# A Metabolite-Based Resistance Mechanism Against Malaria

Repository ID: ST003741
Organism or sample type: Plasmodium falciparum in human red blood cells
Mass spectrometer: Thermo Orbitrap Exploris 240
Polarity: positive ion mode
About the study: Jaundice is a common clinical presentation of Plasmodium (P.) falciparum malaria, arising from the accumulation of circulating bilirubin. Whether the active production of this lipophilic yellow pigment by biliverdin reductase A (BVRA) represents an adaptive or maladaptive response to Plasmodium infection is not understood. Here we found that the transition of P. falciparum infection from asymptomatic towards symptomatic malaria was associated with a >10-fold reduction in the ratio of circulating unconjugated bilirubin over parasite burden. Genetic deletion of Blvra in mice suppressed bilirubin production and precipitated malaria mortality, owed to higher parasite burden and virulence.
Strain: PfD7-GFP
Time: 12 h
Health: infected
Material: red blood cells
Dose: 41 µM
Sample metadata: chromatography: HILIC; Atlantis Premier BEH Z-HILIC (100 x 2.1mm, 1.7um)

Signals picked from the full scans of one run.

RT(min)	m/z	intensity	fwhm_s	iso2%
10.04	151.0474	2.0e5	8	-
10.04	250.0948	1.4e5	12	-
10.04	372.0441	1.4e5	10	-
10.04	477.1607	1.3e5	8	-
10.04	167.0214	1.1e5	8	-
10.05	245.0201	9.0e4	12	-
10.07	83.0601	1.9e5	29	-
10.10	132.1017	4.3e5	140	-
10.10	194.1172	3.8e5	9	-
10.10	115.1227	3.8e5	9	-
10.13	184.9852	3.4e5	12	-
10.19	192.9982	1.5e5	10	-
10.19	191.1387	7.4e4	9	-
10.19	305.1239	6.3e4	15	-
10.21	194.1172	4.4e5	9	-
10.21	113.1071	4.1e5	18	-
10.21	231.9774	6.5e4	10	-
10.22	87.0551	3.4e5	6	-
10.22	303.0606	1.2e5	6	-
10.22	252.1438	1.2e5	9	-
10.22	321.0334	7.4e4	7	-
10.22	450.0786	6.5e4	6	-
10.24	177.0243	4.1e5	10	-
10.24	155.0424	1.9e5	5	-
10.24	318.0251	1.5e5	8	-
10.24	171.0163	1.2e5	5	-
10.24	331.0595	1.0e5	9	-
10.24	343.0153	8.2e4	8	-
10.24	472.0603	7.7e4	7	-
10.24	116.0340	7.3e4	7	-
10.24	134.0575	5.8e4	7	-
10.25	225.1264	4.7e5	7	-
10.25	284.1060	2.0e5	6	-
10.25	537.1941	1.1e5	5	-
10.25	434.1267	1.1e5	6	-
10.25	344.0131	9.3e4	7	-
10.25	154.1336	9.2e4	11	-
10.25	322.0313	7.7e4	8	-
10.25	233.0782	6.7e4	14	-
10.25	291.0143	6.7e4	8	-
10.27	114.0659	3.7e5	17	-
10.27	104.1068	9.5e4	8	-
10.27	88.0391	7.9e4	9	-
10.28	118.0860	4.9e5	15	-
10.28	113.1071	4.2e5	40	-
10.28	247.1083	4.1e5	9	-
10.28	146.1649	3.2e5	41	-
10.28	171.1489	2.5e5	113	-
10.28	83.0602	2.1e5	85	-
10.28	110.0567	1.6e5	6	-
10.31	365.1047	8.3e4	11	-
10.31	150.0135	5.9e4	6	-
10.33	115.1227	4.2e5	61	-
10.33	167.0125	2.9e5	56	-
10.37	173.0781	6.1e4	63	-
10.41	210.1961	1.0e5	145	-
10.42	184.9852	3.5e5	44	-
10.42	117.1384	8.7e4	193	-
10.42	245.1128	6.8e4	11	-
10.44	64.0156	2.2e5	100	-
10.45	189.1342	2.0e5	5	-
10.45	118.1224	5.8e4	193	-
10.48	195.1543	1.8e5	9	-
10.50	247.0573	1.9e5	7	-
10.51	386.1122	5.7e4	6	-
10.53	184.1805	2.7e5	150	-
10.54	72.0806	2.6e5	35	-
10.54	100.1118	1.6e5	107	-
10.54	593.3442	6.9e4	19	-
10.54	144.1380	6.5e4	133	-
10.57	231.0971	3.9e5	8	-
10.57	102.1275	2.1e5	78	-
10.62	365.1047	2.9e5	7	-
10.62	433.0920	1.2e5	10	-
10.62	449.0659	5.8e4	10	-
10.64	323.1443	4.2e5	9	-
10.64	344.0905	1.5e5	7	-
10.64	427.0751	8.9e4	9	-
10.64	381.0787	8.7e4	7	-
10.64	360.1494	8.6e4	7	-
10.67	233.0353	7.5e4	7	-
10.68	217.0613	8.3e4	9	-
10.68	404.2132	7.9e4	9	-
10.70	114.0911	1.5e5	196	-
10.70	239.1168	1.2e5	8	-
10.71	130.1588	3.8e5	66	-
10.71	240.1373	8.2e4	8	-
10.73	159.1489	6.2e4	186	-
10.74	88.0755	2.5e5	75	-
10.76	274.0917	5.2e5	7	-
10.76	375.2231	4.8e5	8	-
10.76	292.1022	1.1e5	8	-
10.76	314.0841	1.0e5	8	-
10.82	182.1648	2.0e5	145	-
10.85	159.0761	2.2e5	10	-
10.85	198.0845	1.7e5	10	-
10.88	118.0860	4.7e5	32	-
10.90	348.0697	5.4e5	16	-
10.90	130.0496	2.3e5	3	-
10.90	370.0516	5.9e4	14	-
10.92	214.0585	1.4e5	5	-
10.92	112.0867	6.5e4	11	-
10.93	118.0860	4.9e5	6	-
10.93	374.3007	1.5e5	62	-
10.95	260.1965	6.4e4	5	-
10.95	279.0929	5.8e4	78	-
10.95	355.0420	5.7e4	10	-
10.96	218.1244	3.2e5	6	-
10.96	192.0240	2.9e5	11	-
10.96	263.0823	2.2e5	8	-
10.96	277.0615	1.6e5	8	-
10.96	373.0146	9.5e4	9	-
10.96	361.0589	8.4e4	10	-
10.96	841.3325	7.6e4	5	-
10.96	252.1438	7.4e4	12	-
10.96	351.1580	7.2e4	8	-
10.96	162.0758	6.7e4	10	-
10.96	142.9383	6.2e4	22	-
10.98	333.0600	2.0e5	8	-
10.98	207.9979	1.1e5	12	-
10.98	374.0123	9.4e4	8	-
10.98	290.1342	8.3e4	7	-
10.98	132.0765	7.6e4	10	-
10.98	246.9770	7.2e4	10	-
10.98	353.0281	7.0e4	7	-
10.98	246.0042	6.0e4	12	-
10.98	381.0788	5.8e4	7	-
10.99	102.0547	4.8e5	7	-
10.99	225.1264	4.1e5	8	-
10.99	495.0775	1.9e5	6	-
10.99	351.0327	1.6e5	8	-
10.99	147.0762	1.5e5	8	-
10.99	352.0305	1.4e5	8	-
10.99	517.0593	1.2e5	8	-
10.99	348.0245	8.4e4	8	-
10.99	386.1586	8.3e4	6	-
10.99	431.0273	6.8e4	7	-
10.99	231.0971	6.4e4	17	-
10.99	642.1305	6.2e4	6	-
10.99	168.0686	6.1e4	11	-
10.99	135.0664	5.9e4	6	-
11.01	114.0659	3.4e5	427	-
11.01	157.1332	9.9e4	196	-
11.01	480.1130	7.7e4	7	-
11.01	247.1084	6.7e4	8	-
11.01	170.0421	6.0e4	8	-
11.01	162.1122	5.6e4	12	-
11.02	233.1605	2.6e5	6	-
11.02	227.0336	8.3e4	12	-
11.02	363.1869	5.6e4	6	-
11.04	283.1430	9.1e4	15	-
11.05	470.1086	7.2e4	9	-
11.07	397.2050	8.5e4	8	-
11.10	238.0448	1.1e5	8	-
11.10	198.0523	6.6e4	7	-
11.19	194.1172	4.0e5	7	-
11.26	375.3211	1.5e5	96	-
11.26	369.0754	1.2e5	8	-
11.26	392.1514	9.4e4	7	-
11.29	654.1766	6.2e4	6	-
11.30	397.2187	7.2e4	6	-
11.30	364.0103	5.6e4	9	-
11.32	288.1009	9.9e4	7	-
11.32	346.0376	8.3e4	9	-
11.33	346.0464	5.4e5	7	9
11.33	118.0861	4.6e5	5	-
11.33	615.1739	3.9e5	6	-
11.33	637.1559	2.5e5	6	9
11.33	352.0544	1.6e5	12	-
11.33	309.0885	1.6e5	7	-
11.33	409.1535	1.1e5	6	-
11.33	368.0283	8.8e4	12	-
11.33	283.1431	8.4e4	9	-
11.33	179.0482	8.4e4	8	-
11.33	659.1378	7.9e4	7	-
11.33	402.0285	6.0e4	9	-
11.35	171.1489	2.5e5	57	-
11.35	365.0079	6.3e4	10	-
11.38	374.0363	5.8e4	12	-
11.39	194.1172	3.8e5	10	-
11.39	130.1588	3.7e5	46	-
11.39	841.3332	6.3e4	10	-
11.41	219.0972	7.1e4	9	-
11.44	118.0860	4.2e5	19	-
11.47	309.1286	1.6e5	7	-
11.49	252.1073	1.2e5	7	-
11.52	184.9852	3.6e5	50	-
11.52	115.1227	3.6e5	19	-
11.52	156.1492	2.7e5	9	-
11.52	457.1678	2.4e5	9	10
11.55	179.1281	4.2e5	5	-
11.55	185.1281	4.1e5	6	-
11.58	194.1172	3.7e5	10	-
11.58	474.1030	3.2e5	7	-
11.59	796.9477	5.9e4	6	-
11.63	185.6298	1.4e5	6	-
11.63	796.9993	6.3e4	11	-
11.64	240.1802	1.3e5	74	-
11.64	841.3885	7.0e4	26	-
11.67	207.1549	1.2e5	19	-
11.69	132.1017	3.5e5	26	-
11.69	411.2960	1.0e5	24	-
11.69	370.2461	6.7e4	20	-
11.69	797.1053	6.4e4	12	-
11.73	841.5004	1.0e5	10	-
11.73	137.0452	9.3e4	5	-
11.73	180.1315	6.7e4	6	-
11.75	115.1227	3.6e5	11	-
11.75	72.0806	2.3e5	25	-
11.75	206.6503	1.0e5	20	-
11.75	468.3887	5.7e4	232	-
11.76	446.2601	1.5e5	8	-
11.76	284.2063	1.3e5	74	-
11.76	841.1106	7.1e4	16	-
11.78	83.0602	1.9e5	83	-
11.78	223.6338	1.3e5	6	-
11.80	113.1071	4.1e5	8	-
11.80	194.1172	3.9e5	11	-
11.80	490.2499	1.1e5	7	-
11.80	253.0849	8.7e4	6	-
11.80	841.3329	6.6e4	19	-
11.81	179.6269	1.2e5	9	-
11.81	199.6414	7.5e4	12	-
11.81	408.9915	7.2e4	18	-
11.81	89.3129	6.4e4	12	-
11.83	118.0860	4.0e5	10	-
11.83	358.2464	3.8e5	13	-
11.83	841.1660	1.5e5	6	-
11.83	393.0175	1.5e5	17	-
11.83	841.2778	9.7e4	5	-
11.83	796.9462	9.4e4	6	-
11.83	503.1794	6.5e4	8	-
11.83	309.1289	6.3e4	8	-
11.83	841.6113	6.0e4	10	-
11.84	134.0445	5.3e5	4	-
11.84	137.0455	4.9e5	15	6
11.84	428.2859	1.8e5	10	-
11.84	303.0675	1.4e5	6	-
11.84	350.0509	9.2e4	11	-
11.86	719.0821	1.5e5	11	-
11.86	300.2012	1.2e5	360	-
11.86	890.7638	1.0e5	6	-
11.86	428.0271	8.4e4	16	-
11.86	357.2678	7.6e4	13	-
11.86	273.1382	6.8e4	19	-
11.87	118.0860	4.6e5	21	-
11.87	697.1000	4.3e5	9	6
11.87	482.0910	2.6e5	8	-
11.87	387.0095	2.0e5	16	-
11.87	841.4444	1.1e5	8	-
11.87	890.8817	9.3e4	5	-
11.87	432.0559	9.2e4	7	-
11.89	273.9878	1.1e5	9	-
11.89	138.0579	1.0e5	9	-
11.89	520.0375	5.7e4	7	-
11.90	232.9613	9.1e4	8	-
11.92	841.2220	1.1e5	6	-
11.93	205.0815	9.2e4	8	-
11.95	336.1395	2.3e5	7	-
11.95	619.0181	1.7e5	28	-
11.97	249.1077	2.4e5	7	-
11.98	113.1071	3.7e5	13	-
12.00	364.1167	6.0e4	6	-
12.06	178.0583	4.0e5	4	-
12.07	504.1230	1.5e5	9	-
12.09	175.1438	5.0e5	6	-
12.09	258.0015	1.6e5	9	-
12.09	274.1030	1.2e5	6	-
12.09	203.2227	9.8e4	9	-
12.09	194.0323	9.2e4	6	-
12.09	258.9994	8.6e4	9	-
12.09	526.1049	7.2e4	7	-
12.11	110.0710	4.2e5	17	-
12.11	254.9933	2.7e5	11	-
12.11	490.2499	1.7e5	7	-
12.11	157.0735	1.5e5	9	-
12.11	200.0403	1.2e5	8	-
12.11	161.0932	1.2e5	17	-
12.11	184.0785	9.3e4	6	-
12.11	111.0550	8.1e4	14	-
12.11	240.0288	7.5e4	9	-
12.11	260.1964	7.0e4	7	-
12.11	259.9969	6.1e4	10	-
12.11	261.0134	5.6e4	10	-
12.12	115.0878	2.6e5	8	-
12.14	890.7050	1.3e5	8	-
12.14	796.9989	1.1e5	16	-
12.14	306.1291	7.9e4	7	-
12.17	189.1632	3.5e5	8	-
12.17	190.1567	2.3e5	5	-
12.17	189.1534	2.1e5	7	-
12.17	73.7909	1.3e5	5	-
12.17	84.0805	6.0e4	8	-
12.20	113.1071	3.6e5	8	-
12.20	130.0860	3.0e5	9	-
12.20	574.0935	2.0e5	9	-
12.20	796.9471	1.1e5	6	-
12.20	890.5871	9.9e4	17	-
12.20	890.9999	8.6e4	6	-
12.20	191.0659	6.9e4	6	-
12.20	797.3161	6.2e4	8	-
12.21	73.7909	3.9e5	4	-
12.21	843.4985	6.2e4	6	-
12.23	118.0860	4.4e5	8	-
12.23	841.0543	8.5e4	15	-
12.23	708.0791	8.1e4	10	-
12.23	84.0806	5.8e4	6	-
12.24	890.4680	6.9e4	7	-
12.26	841.1105	2.5e5	5	-
12.26	664.1447	1.7e5	10	-
12.26	841.1651	1.6e5	5	-
12.26	890.6460	1.3e5	8	-
12.26	759.5498	1.1e5	3	-
12.26	172.0714	1.1e5	7	-
12.26	840.9988	8.9e4	6	-
12.26	841.6106	7.0e4	9	-
12.26	301.1517	6.6e4	6	-
12.27	383.1489	1.7e5	8	-
12.27	841.4436	1.6e5	6	-
12.27	763.0316	1.2e5	11	23
12.27	619.6868	1.2e5	40	-
12.27	841.5567	1.1e5	16	-
12.27	156.0722	8.4e4	7	-
12.27	779.5167	5.9e4	5	-
12.29	335.0632	3.4e5	6	-
12.29	228.1954	2.8e5	8	-
12.29	619.3524	2.2e5	37	-
12.29	375.1979	1.7e5	6	-
12.29	797.0517	1.4e5	9	-
12.29	797.1578	1.2e5	12	-
12.29	797.2632	1.1e5	6	-
12.29	147.0761	6.9e4	7	-
12.30	239.1056	4.4e5	6	-
12.30	292.0575	2.0e5	6	-
12.30	657.3717	1.8e5	9	-
12.30	702.0714	1.7e5	12	-
12.30	170.1172	1.7e5	8	-
12.30	797.1058	1.5e5	9	-
12.30	542.0673	1.3e5	5	-
12.30	184.0730	1.3e5	6	-
12.30	188.1277	1.2e5	8	-
12.30	308.0905	1.2e5	7	-
12.30	656.8813	1.1e5	8	-
12.30	757.2505	1.1e5	6	-
12.30	288.2528	7.7e4	5	-
12.30	166.0301	7.4e4	6	-
12.30	276.1953	6.7e4	5	-
12.30	351.5347	6.4e4	6	-
12.32	306.1290	3.5e5	5	-
12.32	194.1171	3.1e5	6	-
12.32	683.0882	1.8e5	8	-
12.32	287.0802	1.1e5	10	-
12.32	797.2111	1.0e5	12	-
12.32	721.0331	9.5e4	11	-
12.32	425.1959	9.5e4	9	-
12.32	690.5703	9.4e4	9	-
12.32	168.0685	9.1e4	7	-
12.32	720.0348	7.8e4	12	-
12.32	857.3681	7.5e4	6	-
12.32	438.3781	7.1e4	219	-
12.32	797.3162	6.9e4	4	-
12.32	692.0745	6.7e4	6	-
12.32	843.6095	6.2e4	15	-
12.32	841.6657	6.0e4	15	-
12.32	605.3254	5.9e4	13	-
12.32	198.0886	5.9e4	7	-
12.34	586.3363	3.7e5	15	-
12.34	841.2776	1.7e5	9	-
12.34	841.3883	1.2e5	17	-
12.34	136.0615	1.2e5	92	-
12.34	890.8819	1.2e5	17	-
12.34	247.0934	1.1e5	7	-
12.34	205.0815	8.8e4	9	-
12.34	80.0493	6.5e4	62	-
12.34	124.0521	6.1e4	11	-
12.34	891.0581	5.7e4	13	-
12.34	186.2213	5.7e4	155	-
12.34	730.5487	5.6e4	5	-
12.35	890.9412	8.4e4	7	-
12.37	205.1542	1.3e5	7	-
12.37	522.2018	1.3e5	6	-
12.37	253.0814	1.0e5	10	-
12.37	263.0522	9.9e4	17	-
12.37	234.0869	7.1e4	10	-
12.38	797.2112	1.2e5	8	-
12.38	263.0820	6.4e4	6	-
12.40	115.1227	4.4e5	116	-
12.40	167.1540	1.9e5	158	-
12.40	890.5279	9.7e4	14	-
12.41	240.1802	1.3e5	43	-
12.41	796.8940	9.1e4	14	-
12.43	278.0799	5.1e5	7	-
12.43	243.1400	8.1e4	9	-
12.46	621.8547	7.0e4	17	-
12.57	194.1171	3.8e5	19	-
12.58	274.1029	1.2e5	7	-
12.58	191.0659	8.3e4	13	-
12.63	890.8223	9.7e4	4	-
12.67	298.1004	9.4e4	7	-
12.75	841.6666	6.5e4	6	-
